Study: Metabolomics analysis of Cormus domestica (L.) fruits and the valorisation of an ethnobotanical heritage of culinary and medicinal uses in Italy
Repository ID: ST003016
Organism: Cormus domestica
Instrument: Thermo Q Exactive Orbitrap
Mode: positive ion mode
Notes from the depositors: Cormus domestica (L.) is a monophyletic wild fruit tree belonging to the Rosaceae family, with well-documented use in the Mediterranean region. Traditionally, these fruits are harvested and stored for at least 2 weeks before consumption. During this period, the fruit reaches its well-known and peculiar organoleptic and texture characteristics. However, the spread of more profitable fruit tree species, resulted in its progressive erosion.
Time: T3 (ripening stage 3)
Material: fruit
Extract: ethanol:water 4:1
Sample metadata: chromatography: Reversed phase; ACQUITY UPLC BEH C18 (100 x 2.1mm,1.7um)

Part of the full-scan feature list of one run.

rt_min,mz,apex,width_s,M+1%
6.09,647.1577,1.4e7,4,32
6.09,123.0803,3.4e7,3,9
6.09,237.1097,3.3e7,3,12
6.10,215.1277,1.4e7,3,12
6.12,419.1885,2.1e7,3,19
6.16,116.9858,2.3e7,3,-
6.21,116.9858,2.3e7,3,-
6.21,235.1303,1.0e7,3,13
6.24,116.9858,2.3e7,2,-
6.27,355.1727,2.8e7,2,18
6.27,153.1272,1.5e7,3,11
6.29,462.3485,1.1e7,3,61
6.30,362.7427,1.2e7,4,23
6.31,679.5119,1.7e8,3,42
6.32,340.2595,9.1e8,3,39
6.32,701.4941,1.9e8,3,40
6.32,351.2506,1.3e8,3,38
6.32,359.2324,2.9e7,3,39
6.32,362.2410,2.8e7,4,10
6.38,116.9858,2.4e7,4,-
6.41,116.9858,2.5e7,3,-
6.47,116.9858,2.4e7,4,-
6.54,116.9858,2.5e7,4,-
6.58,231.0901,1.1e7,3,9
6.59,169.1197,1.8e8,3,9
6.59,111.1167,5.8e7,3,8
6.59,129.1272,3.6e7,3,9
6.61,418.7829,3.9e7,4,48
6.61,427.7577,1.1e7,3,51
6.61,396.8014,1.1e9,3,47
6.61,407.7925,1.6e8,3,47
6.61,814.5774,1.4e8,4,49
6.61,792.5953,1.1e8,3,48
6.61,415.7743,3.4e7,3,49
6.66,116.9857,2.5e7,3,-
6.71,116.9857,2.5e7,3,-
6.77,116.9858,2.5e7,1,-
6.79,116.9858,2.6e7,8,-
6.84,464.3346,8.2e7,3,56
6.84,472.3166,1.8e7,3,54
6.85,453.3436,4.0e8,3,55
6.85,927.6611,6.3e7,3,56
6.85,475.3252,3.4e7,5,55
6.85,905.6788,1.7e7,3,54
6.95,116.9858,2.7e7,3,-
7.03,509.8856,5.4e7,3,61
7.03,531.8673,2.8e7,3,62
7.03,520.8763,2.2e7,3,55
7.04,87.0440,2.8e7,2,5
7.04,227.1252,2.5e8,3,11
7.04,205.1434,6.6e7,3,10
7.04,318.2790,1.9e7,3,23
7.04,222.1699,1.7e7,3,11
7.04,250.2010,1.1e7,3,12
7.05,87.0440,2.6e7,2,5
7.09,116.9858,2.9e7,8,-
7.16,116.9857,2.9e7,2,-
7.24,225.1095,1.2e7,3,10
7.24,116.9858,3.2e7,6,-
7.25,318.2790,1.3e7,3,23
7.29,116.9858,3.0e7,3,-
7.32,116.9858,3.0e7,2,-
7.37,320.2945,9.8e6,5,23
7.39,318.2789,1.3e7,3,24
7.45,213.1459,4.2e7,3,11
7.45,116.9857,3.2e7,4,-
7.53,116.9857,3.0e7,2,-
7.57,245.0784,3.7e7,3,13
7.57,177.0544,1.5e7,3,11
7.57,149.0231,1.3e7,2,9
7.57,223.0963,1.1e7,3,14
7.61,318.2790,1.4e7,3,23
7.63,116.9858,3.2e7,6,-
7.65,320.2946,9.8e6,3,22
7.70,237.1459,1.6e7,3,13
7.72,158.1538,3.9e7,3,10
7.72,180.1357,1.6e7,3,9
7.74,116.9857,3.4e7,3,-
7.81,116.9857,3.4e7,3,-
7.84,320.2945,1.1e7,3,22
7.90,318.2790,1.9e7,3,23
7.92,116.9857,3.4e7,7,-
7.99,116.9858,3.4e7,2,-
8.00,320.2946,1.3e7,3,22
8.02,116.9857,3.6e7,3,-
8.05,172.1694,1.2e7,3,11
8.07,116.9858,3.6e7,4,-
8.11,183.0804,2.6e7,3,14
8.22,318.2790,2.3e7,3,24
8.23,116.9858,3.8e7,3,-
8.27,116.9858,3.8e7,4,-
8.31,320.2947,2.1e7,3,22
8.36,116.9858,3.9e7,2,-
8.39,116.9858,3.9e7,2,-
8.39,249.1824,2.9e7,3,14
8.40,227.2004,1.9e7,3,14
8.41,116.9858,4.1e7,1,-
8.47,320.2946,2.1e7,3,23
8.50,116.9858,4.0e7,4,-
8.63,116.9858,4.2e7,5,-
8.66,239.1616,4.2e7,4,13
8.69,116.9857,4.1e7,1,-
8.69,274.2738,1.1e7,3,17
8.75,214.2528,7.2e7,3,15
8.77,437.1935,1.3e8,3,26
8.77,149.0960,2.5e7,3,11
8.77,453.1669,1.7e7,4,27
8.77,851.3968,1.1e7,3,53
8.77,415.2115,5.1e7,3,27
8.77,432.2380,4.8e7,3,27
8.80,116.9858,4.4e7,7,-
8.82,200.2371,4.8e7,3,14
8.87,230.2476,4.7e8,3,15
8.87,459.4879,2.2e7,3,30
8.88,116.9857,4.7e7,6,-
8.89,164.9843,9.6e6,194,-
8.89,320.2946,2.7e7,3,23
8.91,279.1928,1.0e7,3,17
9.00,437.1930,2.1e7,3,27
9.02,346.3101,1.0e7,3,24
9.02,335.2190,2.2e7,3,19
9.07,320.2942,1.3e7,3,22
9.08,304.2994,3.0e9,3,22
9.08,91.0541,2.0e7,3,9
9.10,489.3568,1.1e7,3,31
9.10,471.3463,9.2e6,2,31
9.10,511.3387,3.0e7,3,32
9.13,116.9857,4.6e7,9,-
9.15,235.1691,2.2e7,2,15
9.17,116.9857,4.7e7,3,-
9.18,299.1615,9.2e6,3,20
9.19,511.3388,1.2e7,3,34
9.20,348.3257,9.1e6,3,24
9.22,116.9857,5.0e7,6,-
9.26,345.2033,1.7e7,2,19
9.26,323.2214,1.4e7,3,20
9.27,511.3389,1.1e7,3,30
9.28,330.2636,1.2e7,3,18
9.29,335.2192,6.7e7,3,20
9.29,295.2266,1.4e7,3,20
9.30,227.1639,1.0e7,4,14
9.34,365.1356,1.6e7,4,20
9.35,116.9857,4.9e7,3,-
9.38,289.1772,1.6e7,3,18
9.38,249.1848,1.5e7,3,18
9.43,242.2840,3.0e7,3,17
9.44,149.0231,2.5e7,1,8
9.45,301.1409,1.7e8,2,17
9.45,279.1591,6.0e7,2,17
9.45,291.2292,2.5e7,3,17
9.45,269.2472,1.0e7,3,17
9.46,345.2032,1.6e7,2,21
9.46,305.2108,9.1e6,2,19
9.47,316.2843,9.6e6,3,21
9.48,348.3256,1.1e7,3,26
9.48,228.2683,1.9e7,3,14
9.48,267.1716,1.3e7,3,13
9.48,335.1249,9.1e6,3,22
9.49,289.1536,1.8e7,3,14
9.50,258.2790,3.5e8,3,17
9.50,130.1589,1.2e7,32,-
9.50,116.9858,5.2e7,17,-
9.50,515.5504,1.2e7,3,36
9.52,301.1408,2.5e8,3,18
9.52,149.0231,5.9e7,3,8
9.53,279.1590,1.1e8,2,17
9.53,205.0857,2.1e7,2,13
9.53,163.0387,1.9e7,3,10
9.53,181.0492,1.6e7,2,9
9.53,579.2922,1.4e7,2,36
9.54,316.2844,2.5e7,3,20
9.54,273.1822,1.3e7,3,16
9.59,383.2037,2.9e7,3,19
9.59,295.1667,1.1e7,3,19
9.60,273.1847,9.2e6,3,19
9.61,200.2007,1.0e7,3,13
9.62,332.3309,1.2e9,3,25
9.72,321.2398,9.3e6,3,20
9.74,318.3002,3.2e7,3,21
9.75,315.1929,9.7e6,2,18
9.75,295.1880,5.2e7,2,16
9.76,273.2059,2.4e7,2,17
9.77,326.3781,6.3e7,2,24
9.77,317.2087,1.3e8,3,19
9.77,295.2268,8.9e7,2,20
9.77,277.2161,2.0e7,2,17
9.81,309.2035,4.6e7,2,17
9.82,226.2164,4.5e7,2,14
9.82,248.1984,4.2e7,2,15
9.83,295.1878,2.1e7,2,18
9.83,130.1589,1.1e7,21,-
9.83,319.2243,7.2e7,3,19
9.84,279.2318,5.5e7,3,20
9.84,284.3311,1.1e8,3,20
9.89,425.2144,2.1e8,2,21
9.89,403.2326,6.4e7,2,21
9.90,361.2349,1.1e8,2,21
9.90,356.2792,1.9e7,2,21
9.92,400.3055,5.1e7,2,23
9.92,405.2610,3.0e8,2,24
